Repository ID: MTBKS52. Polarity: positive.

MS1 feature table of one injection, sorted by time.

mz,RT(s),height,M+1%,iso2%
537.518,1032,4.6e1,-,-
401.295,1032,3.9e1,-,-
265.967,1032,2.6e1,-,-
693.712,1032,2.5e1,-,-
535.506,1033,4.3e1,-,-
487.366,1033,4.3e1,-,-
721.753,1033,1.8e1,-,-
834.629,1033,1.5e1,-,-
399.311,1034,4.8e1,-,-
645.609,1034,4.4e1,-,-
546.506,1034,4.2e1,-,-
543.476,1034,2.7e1,-,-
158.969,1034,1.5e1,-,-
494.465,1034,3.2e1,-,-
415.300,1034,2.6e1,-,-
504.451,1034,2.2e1,-,-
635.619,1035,5.3e1,-,-
706.699,1035,4.4e1,-,-
708.741,1035,3.0e1,-,-
533.371,1035,2.3e1,-,-
733.539,1035,2.3e1,-,-
359.246,1035,1.6e1,-,-
549.524,1035,4.9e1,-,-
570.477,1035,3.7e1,-,-
545.483,1035,3.2e1,-,-
728.706,1035,3.1e1,-,-
516.449,1035,2.1e1,-,-
524.515,1036,5.3e1,-,-
663.658,1036,4.1e1,-,-
665.675,1036,3.9e1,-,-
413.275,1036,3.8e1,-,-
124.088,1036,2.1e1,-,-
452.413,1036,1.9e1,-,-
583.495,1036,1.8e1,-,-
735.715,1036,1.6e1,-,-
331.208,1036,1.5e1,-,-
410.359,1036,1.4e1,-,-
600.549,1036,4.8e1,-,-
601.543,1036,4.8e1,-,-
584.616,1036,4.4e1,-,-
547.498,1036,4.1e1,-,-
572.515,1036,3.8e1,-,-
519.465,1036,3.4e1,-,-
598.637,1036,3.3e1,-,-
684.222,1036,2.8e1,-,-
514.534,1036,2.7e1,-,-
635.408,1036,1.5e1,-,-
402.299,1036,1.3e1,-,-
553.550,1037,5.2e1,-,-
659.623,1037,4.3e1,-,-
706.721,1037,4.2e1,-,-
675.659,1037,4.1e1,-,-
525.525,1037,3.4e1,-,-
508.493,1037,3.7e1,-,-
532.489,1037,3.4e1,-,-
671.615,1037,3.4e1,-,-
486.507,1037,1.4e1,-,-
718.695,1038,4.9e1,-,-
714.668,1038,4.8e1,-,-
573.514,1038,3.9e1,-,-
445.330,1038,3.5e1,-,-
509.491,1038,3.1e1,-,-
705.520,1038,2.4e1,-,-
503.446,1038,2.3e1,-,-
475.390,1038,1.1e1,-,-
443.342,1038,5.1e1,-,-
586.515,1038,4.7e1,-,-
721.564,1038,3.8e1,-,-
557.472,1038,3.5e1,-,-
408.378,1038,2.0e1,-,-
563.533,1039,5.3e1,-,-
682.642,1039,4.3e1,-,-
707.665,1039,3.2e1,-,-
729.696,1039,2.8e1,-,-
717.706,1039,2.6e1,-,-
527.429,1039,2.4e1,-,-
481.444,1039,1.3e1,-,-
304.979,1039,1.3e1,-,-
430.333,1039,1.1e1,-,-
653.672,1039,4.3e1,-,-
385.298,1039,3.8e1,-,-
584.608,1039,3.7e1,-,-
339.359,1039,3.5e1,-,-
102.091,1039,2.9e1,-,-
661.644,1040,4.8e1,-,-
641.594,1040,4.7e1,-,-
553.558,1040,4.5e1,-,-
522.503,1040,5.0e1,-,-
573.508,1040,4.5e1,-,-
670.631,1040,4.4e1,-,-
129.992,1040,3.2e1,-,-
742.696,1040,2.8e1,-,-
693.725,1040,2.5e1,-,-
327.254,1040,2.0e1,-,-
158.968,1040,1.9e1,-,-
628.568,1041,5.1e1,-,-
627.566,1041,4.7e1,-,-
560.526,1041,4.5e1,-,-
549.500,1041,4.2e1,-,-
598.532,1041,3.2e1,-,-
